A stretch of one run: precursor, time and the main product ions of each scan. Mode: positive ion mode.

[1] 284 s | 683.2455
[160.992,814]
[167.002,1391]
[177.090,814]
[179.001,1606]
[185.013,856]
[203.025,1049]
[239.058,1199]
[257.071,1885]
[345.130,1885]
[361.104,4025]
[362.105,1028]
[379.106,5375]
[380.109,2163]
[683.235,9999]

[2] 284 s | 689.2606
[105.032,731]
[123.042,506]
[177.090,1057]
[239.066,506]
[345.129,619]
[346.136,450]
[367.112,9999]
[368.116,1743]

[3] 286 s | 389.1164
[138.948,1329]
[178.995,1455]
[234.843,1265]
[273.034,1961]
[293.118,1646]
[342.892,1202]
[387.173,1013]
[389.114,9999]

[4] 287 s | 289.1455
[102.092,1036]
[160.996,1192]
[190.992,1036]
[201.118,1140]
[230.890,1192]
[231.961,985]
[289.141,9999]

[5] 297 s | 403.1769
[163.074,1467]
[183.104,1467]
[201.111,2524]
[202.123,785]
[259.084,785]
[286.202,785]
[329.149,751]
[330.156,853]
[359.251,1024]
[363.011,716]
[365.051,716]
[378.266,716]
[401.215,1365]
[403.174,9999]

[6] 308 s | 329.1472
[149.059,604]
[161.011,558]
[191.179,1372]
[203.023,860]
[221.028,535]
[229.092,535]
[230.093,535]
[257.075,884]
[273.163,744]
[275.089,814]
[299.190,604]
[304.291,627]
[327.344,790]
[329.144,9999]

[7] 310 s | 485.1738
[111.040,1527]
[123.011,1565]
[147.031,1374]
[157.020,1260]
[159.033,1450]
[185.013,1488]
[222.053,1030]
[239.054,1260]
[257.073,2290]
[275.083,1908]
[293.087,1297]
[416.651,1030]
[468.144,1565]
[485.170,9999]

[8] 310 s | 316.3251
[105.034,7000]
[171.071,3333]
[193.088,2333]
[199.107,3333]
[220.084,3166]
[229.091,9999]
[230.066,3834]
[236.100,6332]
[238.090,4165]
[269.236,3667]
[296.343,3500]
[314.336,5831]

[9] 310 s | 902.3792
[80.000,530]
[239.058,602]
[257.070,3711]
[275.080,1373]
[275.926,554]
[310.902,578]
[323.106,602]
[329.089,699]
[423.204,1349]
[439.162,3735]
[440.169,1277]
[453.459,602]
[502.160,9999]
[503.165,3542]

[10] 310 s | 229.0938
[100.117,693]
[101.060,602]
[129.026,602]
[147.032,723]
[175.014,572]
[185.014,1326]
[186.957,1656]
[192.012,632]
[208.126,663]
[215.037,663]
[220.081,1416]
[227.072,602]
[227.210,602]
[229.092,9999]

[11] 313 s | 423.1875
[91.057,3625]
[105.032,4750]
[123.044,4500]
[138.981,2750]
[154.984,3000]
[177.089,9999]
[191.175,4875]
[201.110,7377]
[228.062,3250]
[273.168,5624]
[289.788,2750]
[344.083,4625]
[420.192,4250]
[421.200,4250]

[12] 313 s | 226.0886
[129.021,861]
[137.960,787]
[142.025,1011]
[159.035,936]
[175.006,973]
[181.049,936]
[183.095,936]
[186.015,973]
[186.954,2247]
[190.056,1535]
[203.030,824]
[215.015,861]
[217.079,824]
[226.087,9999]

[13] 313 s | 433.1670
[227.069,804]
[431.204,833]
[433.163,9999]

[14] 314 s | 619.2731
[105.033,2885]
[177.091,5732]
[178.093,1025]
[273.170,1440]
[344.093,1124]
[377.069,1098]
[421.664,2571]
[422.166,9999]
[422.667,3205]
[423.168,4729]
[423.669,2065]
[424.165,1944]
[424.664,1198]
[449.127,1924]

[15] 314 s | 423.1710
[105.033,3039]
[177.090,9999]
[178.095,2563]
[183.102,1202]
[215.089,1179]
[279.030,1723]
[344.093,1361]
[345.090,1361]
[361.144,1927]
[361.652,1269]
[377.065,1496]
[420.199,2472]
[421.200,1383]
[423.169,2676]

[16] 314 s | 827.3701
[105.033,854]
[177.091,2479]
[433.162,9999]
[434.168,2968]
[435.161,1344]
[436.176,574]
[439.164,518]
[509.221,3010]
[510.216,546]
[633.268,406]

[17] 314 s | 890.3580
[105.033,962]
[123.044,556]
[177.091,1656]
[257.069,556]
[289.047,753]
[345.102,962]
[361.092,1622]
[379.106,3000]
[449.130,915]
[451.120,545]
[496.147,9999]
[497.150,2573]
[498.155,1078]
[500.148,591]

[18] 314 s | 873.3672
[123.042,759]
[177.092,1100]
[227.056,778]
[257.067,929]
[343.083,854]
[345.102,2409]
[361.100,1385]
[379.105,4687]
[380.108,873]
[403.150,873]
[417.189,1025]
[479.160,9999]
[480.168,3928]
[481.164,1688]

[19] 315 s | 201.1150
[101.060,3110]
[111.044,4348]
[112.046,462]
[129.055,4643]
[130.057,798]
[130.964,420]
[137.091,483]
[147.065,399]
[149.069,399]
[155.105,693]
[159.137,441]
[183.101,1323]
[184.103,357]
[201.112,9999]

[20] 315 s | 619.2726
[105.034,3752]
[177.091,7577]
[201.112,1510]
[273.170,2153]
[344.092,1510]
[377.070,1376]
[395.078,1232]
[421.664,4006]
[422.166,9999]
[422.668,4760]
[423.168,5761]
[423.669,2942]
[424.166,1975]
[449.127,2597]

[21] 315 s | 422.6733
[101.058,1330]
[105.032,3423]
[106.035,1940]
[177.091,9999]
[178.094,1634]
[191.180,1483]
[201.114,1559]
[273.173,1293]
[279.031,1559]
[344.089,3193]
[361.146,2281]
[395.201,1368]
[420.197,5322]
[422.669,2776]

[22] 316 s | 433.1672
[254.242,9092]
[257.084,9545]
[275.077,9999]
[294.214,8638]
[331.208,9092]
[379.102,9092]
[403.167,9545]
[415.231,9092]
[431.182,9092]

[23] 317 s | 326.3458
[128.956,138]
[143.098,156]
[150.132,132]
[151.152,114]
[181.126,126]
[194.974,174]
[235.090,144]
[242.884,114]
[281.919,150]
[285.277,277]
[289.175,132]
[310.068,120]
[324.335,84]
[326.342,9999]

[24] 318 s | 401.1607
[101.064,905]
[111.042,576]
[131.085,1317]
[173.068,1070]
[177.089,2839]
[180.098,864]
[185.135,864]
[201.084,987]
[201.112,947]
[262.858,1029]
[325.039,823]
[345.148,782]
[362.000,864]
[401.156,9999]

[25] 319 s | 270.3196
[158.962,9999]
[161.021,5431]
[217.082,6288]
[222.114,5999]

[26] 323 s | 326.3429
[109.105,162]
[113.963,196]
[133.077,162]
[189.029,196]
[190.989,170]
[227.891,222]
[237.103,188]
[249.249,162]
[267.265,298]
[285.279,810]
[303.295,230]
[305.048,179]
[306.898,213]
[326.342,9999]

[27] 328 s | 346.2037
[92.056,1083]
[111.044,4021]
[128.084,4509]
[129.055,1675]
[183.103,825]
[201.113,9999]
[202.118,1855]
[219.124,1083]
[228.131,1855]
[237.142,2937]
[271.168,799]
[273.167,3506]
[274.175,1134]
[275.170,670]

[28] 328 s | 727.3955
[129.055,3281]
[201.107,3593]
[203.108,3125]
[275.088,3437]
[276.081,2812]
[340.221,3750]
[373.153,3906]
[439.163,2031]
[617.337,3750]
[639.271,2500]
[727.387,9999]

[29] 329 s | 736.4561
[111.045,584]
[273.170,1211]
[320.186,380]
[401.220,496]
[473.283,934]
[474.277,467]
[601.319,846]
[602.325,394]
[673.382,890]
[691.398,365]
[713.150,394]
[715.345,482]
[733.346,992]
[736.446,9999]

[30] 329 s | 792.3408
[111.043,1557]
[241.073,2007]
[257.073,1903]
[273.172,1072]
[275.080,6088]
[299.116,1107]
[341.123,1280]
[439.176,1765]
[441.175,1972]
[457.175,1592]
[657.265,1038]
[660.287,900]
[745.325,1315]
[792.332,9999]

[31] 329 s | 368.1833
[111.045,792]
[115.044,475]
[129.055,651]
[201.112,1109]
[257.068,880]
[273.168,598]
[275.081,2588]
[276.089,828]
[365.133,598]
[365.173,5209]
[365.675,9999]
[366.176,2922]
[366.671,2007]
[368.180,2763]

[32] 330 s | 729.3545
[191.110,4467]
[241.075,7023]
[275.081,9145]
[559.220,4681]
[639.276,9999]
[713.368,4467]
[727.379,6806]
[727.697,4254]

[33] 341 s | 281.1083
[96.998,795]
[105.032,833]
[111.041,757]
[141.022,1363]
[153.032,1136]
[177.092,871]
[185.014,1553]
[203.023,1590]
[221.033,909]
[226.085,1742]
[235.085,909]
[245.011,909]
[257.072,909]
[281.104,9999]

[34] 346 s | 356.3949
[163.071,3234]
[253.825,3530]
[254.113,2794]
[281.012,2794]
[295.174,3677]
[302.933,3088]
[310.951,2794]
[315.166,3530]
[331.302,2205]
[334.888,2794]
[354.373,9999]

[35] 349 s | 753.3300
[105.032,1121]
[177.089,1152]
[178.092,716]
[201.135,748]
[296.853,872]
[474.207,779]
[495.261,1184]
[514.256,779]
[570.574,841]
[587.288,716]
[605.079,779]
[712.896,748]
[716.414,685]
[753.321,9999]

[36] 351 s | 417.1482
[217.082,462]
[228.137,487]
[239.851,657]
[345.832,487]
[347.946,487]
[401.229,413]
[402.218,365]
[417.144,9999]

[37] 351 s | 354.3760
[105.031,551]
[253.109,551]
[291.883,551]
[312.032,551]
[313.079,580]
[314.054,580]
[315.175,406]
[315.847,638]
[331.308,580]
[346.331,551]
[354.372,9999]

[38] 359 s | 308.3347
[105.036,928]
[123.124,659]
[124.902,629]
[153.031,2065]
[223.979,808]
[246.866,659]
[251.199,659]
[254.062,629]
[293.189,539]
[308.331,9999]

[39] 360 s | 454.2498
[105.034,1821]
[115.075,3161]
[116.077,790]
[123.043,928]
[155.861,653]
[177.091,9999]
[178.095,1581]
[259.161,859]
[310.156,653]
[315.179,2885]
[316.798,687]
[323.226,893]
[367.212,687]
[405.189,721]

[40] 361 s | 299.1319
[105.033,2636]
[106.038,904]
[109.100,491]
[123.041,568]
[123.117,568]
[177.092,9999]
[178.095,1111]
[190.163,568]
[221.874,491]
[254.262,543]
[257.253,1240]
[268.258,491]
[281.182,620]
[291.917,594]

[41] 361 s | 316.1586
[105.034,6332]
[106.035,1365]
[123.043,895]
[149.059,917]
[177.091,9999]
[177.909,470]
[178.096,1387]
[193.116,492]
[227.951,425]
[275.045,514]

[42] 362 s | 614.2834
[105.033,2272]
[106.047,540]
[123.046,912]
[177.091,5751]
[178.095,893]
[299.126,2531]
[300.128,819]
[300.809,521]
[316.156,1061]
[321.110,9999]
[377.202,893]
[401.211,633]
[577.300,633]
[578.318,726]

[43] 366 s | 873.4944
[101.060,742]
[111.045,1876]
[129.055,824]
[183.100,636]
[201.112,1843]
[255.159,815]
[273.170,1371]
[274.171,416]
[284.332,1362]
[401.214,799]
[455.258,359]
[473.273,1207]
[474.276,375]
[873.482,9999]

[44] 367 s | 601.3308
[101.060,378]
[111.044,1423]
[129.055,800]
[137.103,168]
[165.090,182]
[183.104,158]
[201.112,3847]
[202.116,695]
[401.218,345]
[402.220,302]
[455.264,220]
[473.285,158]
[529.262,201]
[601.323,9999]

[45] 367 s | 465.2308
[111.044,795]
[129.055,742]
[201.112,3095]
[257.071,484]
[273.170,1285]
[274.177,537]
[275.079,1305]
[348.182,729]
[385.119,603]
[412.206,490]
[439.159,517]
[457.175,1550]
[458.177,497]
[465.226,9999]

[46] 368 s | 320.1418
[115.012,632]
[115.044,684]
[129.021,684]
[201.109,526]
[203.025,553]
[206.771,632]
[207.014,579]
[239.058,500]
[240.063,553]
[257.068,1316]
[275.082,1263]
[293.083,605]
[297.089,553]
[320.137,9999]

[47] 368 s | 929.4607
[129.055,616]
[201.121,588]
[228.071,588]
[275.077,616]
[439.161,588]
[443.074,560]
[495.198,700]
[529.234,420]
[530.228,448]
[601.333,644]
[633.846,532]
[714.420,588]
[929.454,9999]

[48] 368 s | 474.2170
[101.059,2024]
[111.045,2916]
[129.055,2559]
[183.100,3571]
[201.113,3035]
[272.035,2441]
[273.042,3273]
[273.169,9999]
[295.047,2024]
[359.108,2083]
[400.080,2083]
[403.718,2024]
[472.137,3869]
[472.708,3332]

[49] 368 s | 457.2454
[101.059,1643]
[111.044,2322]
[183.104,2322]
[201.111,9999]
[202.116,1857]
[228.137,2322]
[241.112,1322]
[273.172,2715]
[337.697,2644]
[348.188,3249]
[401.214,3606]
[441.199,1608]
[443.184,2678]
[457.239,1714]

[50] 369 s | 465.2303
[111.045,1481]
[129.052,1588]
[201.108,1083]
[273.163,1335]
[275.078,2346]
[291.072,939]
[307.874,1191]
[348.176,1516]
[348.692,1155]
[455.829,975]
[457.184,2563]
[457.302,1047]
[458.179,939]
[465.225,9999]

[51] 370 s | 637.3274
[177.085,603]
[187.020,575]
[217.120,690]
[221.037,833]
[221.138,718]
[304.895,603]
[323.232,603]
[373.733,632]
[419.904,862]
[459.247,603]
[542.760,603]
[558.829,661]
[616.359,603]
[637.320,9999]

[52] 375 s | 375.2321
[138.945,4492]
[177.093,6124]
[178.092,3878]
[195.121,4083]
[235.069,9999]
[236.072,5102]
[269.060,3878]
[297.245,3267]
[311.291,4287]
[313.118,4083]
[314.064,3878]
[330.406,3878]
[369.219,4897]
[370.810,3878]

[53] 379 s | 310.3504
[107.044,204]
[137.056,258]
[137.130,194]
[211.012,237]
[226.216,204]
[236.015,258]
[271.263,226]
[275.196,226]
[285.069,215]
[310.347,9999]

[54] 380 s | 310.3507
[95.015,200]
[141.112,253]
[161.135,200]
[162.917,242]
[266.935,295]
[272.128,221]
[290.892,211]
[291.839,284]
[293.870,200]
[308.195,200]
[310.347,9999]

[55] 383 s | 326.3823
[118.096,703]
[125.091,703]
[168.173,639]
[181.022,607]
[186.222,767]
[214.908,639]
[266.876,607]
[285.282,1341]
[289.104,671]
[314.728,607]
[326.378,9999]

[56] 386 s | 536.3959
[89.065,1016]
[297.079,975]
[302.950,975]
[436.779,1016]
[437.784,1544]
[450.276,935]
[519.350,935]
[525.288,975]
[527.842,975]
[527.883,3415]
[528.386,1260]
[530.865,1788]
[533.348,1016]
[536.391,9999]

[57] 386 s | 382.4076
[109.100,91]
[129.021,101]
[177.096,91]
[195.126,106]
[196.019,106]
[249.001,91]
[275.893,91]
[279.857,91]
[312.717,110]
[380.397,201]
[380.794,67]
[382.405,9999]

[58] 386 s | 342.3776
[140.984,2500]
[164.078,2874]
[266.941,2750]
[288.101,2375]
[340.356,9999]

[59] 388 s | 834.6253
[117.091,5307]
[141.110,4696]
[177.117,4287]
[309.197,4082]
[312.368,8165]
[353.218,4492]
[423.260,3878]
[483.246,4082]
[815.061,4082]
[817.586,8983]
[818.598,9999]
[820.596,4287]

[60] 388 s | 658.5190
[177.109,530]
[249.934,610]
[312.363,9999]
[313.366,2812]
[314.391,530]
[334.913,557]
[367.323,530]
[377.324,530]
[397.019,583]
[415.244,530]
[543.224,637]
[593.234,530]
[641.484,716]
[642.494,663]

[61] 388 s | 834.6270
[89.067,484]
[125.135,576]
[133.086,737]
[177.111,806]
[178.111,484]
[219.106,553]
[315.300,553]
[451.294,553]
[535.426,507]
[536.415,530]
[584.944,599]
[817.589,1360]
[818.591,1060]
[834.615,9999]

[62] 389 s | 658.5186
[161.115,697]
[223.147,732]
[292.111,940]
[309.215,732]
[312.364,9999]
[313.366,2055]
[351.371,836]
[385.267,767]
[459.267,697]
[464.833,697]
[593.704,697]
[641.490,836]
[642.488,767]
[658.510,4668]

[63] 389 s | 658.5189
[102.923,627]
[213.079,690]
[221.140,1379]
[228.200,659]
[312.361,9120]
[313.364,2257]
[314.368,1128]
[459.268,690]
[574.337,627]
[641.485,2351]
[641.558,627]
[642.479,2195]
[643.412,721]
[658.510,9999]

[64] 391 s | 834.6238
[95.050,285]
[107.969,246]
[178.121,236]
[195.119,265]
[221.152,246]
[236.201,226]
[265.163,423]
[311.300,256]
[336.983,216]
[498.823,236]
[509.403,216]
[817.590,285]
[818.589,236]
[834.614,9999]

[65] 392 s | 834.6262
[133.090,333]
[134.090,420]
[177.116,280]
[311.309,350]
[353.220,315]
[363.887,333]
[441.273,385]
[529.356,543]
[627.530,333]
[817.583,1471]
[818.610,840]
[819.621,315]
[832.617,280]
[834.615,9999]

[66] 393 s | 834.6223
[117.093,614]
[133.086,555]
[177.114,555]
[221.138,614]
[271.260,585]
[299.184,818]
[440.880,380]
[698.662,585]
[753.794,555]
[817.581,1813]
[818.582,585]
[834.616,9999]

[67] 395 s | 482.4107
[127.150,810]
[133.084,1162]
[177.109,1649]
[199.129,1432]
[221.141,1216]
[227.240,702]
[265.165,730]
[271.265,892]
[283.174,3352]
[315.289,1378]
[465.379,9999]
[466.377,1432]
[467.392,702]
[482.408,4323]

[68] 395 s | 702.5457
[133.089,5571]
[178.118,2857]
[201.112,3143]
[221.136,3000]
[265.165,5142]
[309.193,4142]
[315.289,5285]
[503.305,3714]
[504.307,3000]
[605.886,3000]
[622.872,3285]
[643.578,3285]
[685.505,9999]
[686.514,4142]

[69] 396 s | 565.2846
[111.043,1628]
[128.081,1675]
[201.112,5698]
[228.137,1511]
[273.169,4233]
[401.218,1698]
[402.219,1721]
[448.236,2907]
[448.736,3418]
[457.179,2929]
[554.815,2070]
[557.296,1534]
[557.796,1767]
[565.278,9999]

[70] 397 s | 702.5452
[111.040,1305]
[161.117,833]
[177.094,942]
[257.067,833]
[299.978,833]
[417.983,870]
[503.304,1123]
[535.071,1123]
[568.782,1196]
[627.221,797]
[680.711,797]
[685.508,4238]
[686.520,1160]
[702.536,9999]

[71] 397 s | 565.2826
[129.054,2210]
[183.101,1266]
[201.113,5551]
[273.170,2248]
[275.083,958]
[401.216,2248]
[448.236,3586]
[448.738,1793]
[457.176,2776]
[546.303,995]
[548.295,860]
[557.294,1266]
[557.796,1302]
[565.277,9999]

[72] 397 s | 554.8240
[111.045,3508]
[183.099,2052]
[201.111,9999]
[202.114,2090]
[255.156,2276]
[273.170,7948]
[328.185,2425]
[401.217,2425]
[428.242,2126]
[437.240,2090]
[445.759,3991]
[446.265,1977]
[448.237,2986]
[554.817,2239]

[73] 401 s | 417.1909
[105.033,825]
[177.091,976]
[178.090,302]
[201.116,835]
[215.020,248]
[257.069,873]
[273.171,366]
[275.080,1056]
[276.097,243]
[293.092,318]
[323.125,232]
[379.109,248]
[385.120,523]
[417.186,9999]

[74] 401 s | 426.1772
[105.034,2634]
[106.038,1075]
[111.045,1210]
[177.091,5297]
[183.107,1424]
[201.113,1612]
[273.170,1398]
[275.042,1666]
[310.079,995]
[364.153,1290]
[377.194,2392]
[400.090,1075]
[424.668,2231]
[426.172,9999]

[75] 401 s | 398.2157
[101.061,989]
[105.033,3098]
[111.045,1822]
[129.055,1459]
[177.091,9999]
[178.095,1328]
[183.100,1016]
[201.113,6718]
[202.115,1432]
[228.136,2578]
[255.162,1615]
[273.170,3723]
[291.180,1042]
[377.193,886]

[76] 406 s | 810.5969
[177.093,648]
[312.361,9999]
[313.364,3921]
[401.212,914]
[521.213,880]

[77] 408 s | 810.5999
[177.088,660]
[255.226,627]
[282.052,693]
[288.162,693]
[309.183,627]
[312.363,9999]
[313.367,4487]
[314.366,858]
[401.213,660]
[521.210,825]

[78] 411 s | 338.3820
[98.985,1329]
[211.027,604]
[225.207,634]
[297.069,574]
[338.377,9999]

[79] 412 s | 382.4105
[101.947,7666]
[111.122,6668]
[114.913,6668]
[123.964,7333]
[211.963,6335]
[227.102,8336]
[276.887,6668]
[296.196,6335]
[314.365,8004]
[323.332,9999]
[344.012,7666]
[359.805,6668]

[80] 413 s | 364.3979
[151.095,561]
[219.026,395]
[315.074,457]
[347.325,353]
[362.382,1372]
[364.394,9999]

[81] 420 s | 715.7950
[340.395,9999]
[341.401,2700]
[342.402,1022]
[625.490,693]
[689.793,693]

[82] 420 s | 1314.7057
[201.109,2333]
[202.116,835]
[255.161,492]
[401.215,792]
[403.223,514]
[695.372,514]
[841.418,792]
[895.459,685]
[1086.509,514]
[1310.722,1113]
[1311.723,621]
[1312.735,535]
[1313.146,535]
[1314.688,9999]

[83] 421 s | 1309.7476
[111.044,1138]
[129.055,1838]
[183.105,2079]
[201.112,9999]
[202.117,2189]
[255.160,2275]
[273.169,3786]
[401.219,3654]
[402.223,1618]
[474.280,1203]
[601.325,1378]
[602.333,1356]
[801.418,1116]
[1309.732,4355]

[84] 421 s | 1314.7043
[201.113,950]
[255.160,785]
[257.161,454]
[401.221,702]
[801.411,537]
[841.427,516]
[842.409,496]
[1083.634,496]
[1095.549,723]
[1242.604,558]
[1310.736,1115]
[1311.706,744]
[1311.760,661]
[1314.686,9999]

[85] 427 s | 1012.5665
[105.032,3209]
[111.044,5444]
[129.054,3618]
[177.090,9252]
[178.095,2611]
[201.112,9999]
[202.115,3060]
[255.160,2500]
[273.172,6229]
[377.197,6677]
[473.278,2462]
[545.246,2873]
[601.312,3095]
[995.509,2351]

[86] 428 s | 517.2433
[105.034,1130]
[111.045,1175]
[177.092,4899]
[178.092,809]
[201.111,1374]
[257.066,1405]
[273.171,886]
[377.194,794]
[400.200,733]
[401.213,901]
[448.242,840]
[457.171,1771]
[458.173,794]
[517.236,9999]

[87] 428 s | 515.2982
[105.033,5024]
[111.042,2356]
[177.091,9999]
[201.111,4502]
[257.073,2408]
[273.170,4084]
[275.080,1885]
[361.085,1623]
[378.197,1675]
[397.715,1990]
[400.193,3142]
[448.231,2356]
[457.168,4868]
[506.778,2042]

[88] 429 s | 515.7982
[101.059,2531]
[177.090,9999]
[183.098,2531]
[201.113,5517]
[202.112,2793]
[228.134,1817]
[257.068,2013]
[275.081,3247]
[361.090,2922]
[402.229,2273]
[439.158,3767]
[448.239,3571]
[448.746,2208]
[457.175,7792]

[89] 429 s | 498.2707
[105.034,1853]
[177.092,9999]
[178.095,1399]
[201.113,2483]
[228.135,1573]
[273.166,1189]
[328.699,1399]
[377.192,1049]
[401.216,1714]
[402.226,979]
[437.243,1119]
[473.271,979]
[495.339,1993]
[496.386,2342]

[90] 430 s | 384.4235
[270.311,681]
[296.326,712]
[376.332,681]
[381.423,495]
[382.403,2849]
[382.440,4736]
[384.419,9999]

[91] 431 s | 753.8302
[173.154,1194]
[214.154,1164]
[233.171,716]
[269.716,716]
[340.395,8266]
[341.395,4536]
[361.029,776]
[366.410,1015]
[368.425,9999]
[369.425,2837]
[418.329,746]
[743.074,895]
[751.576,1582]
[752.070,895]

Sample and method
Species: Homo sapiens
MS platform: maXis
Preparation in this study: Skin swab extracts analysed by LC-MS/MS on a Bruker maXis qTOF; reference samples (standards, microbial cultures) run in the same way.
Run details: material: skin swab
Project: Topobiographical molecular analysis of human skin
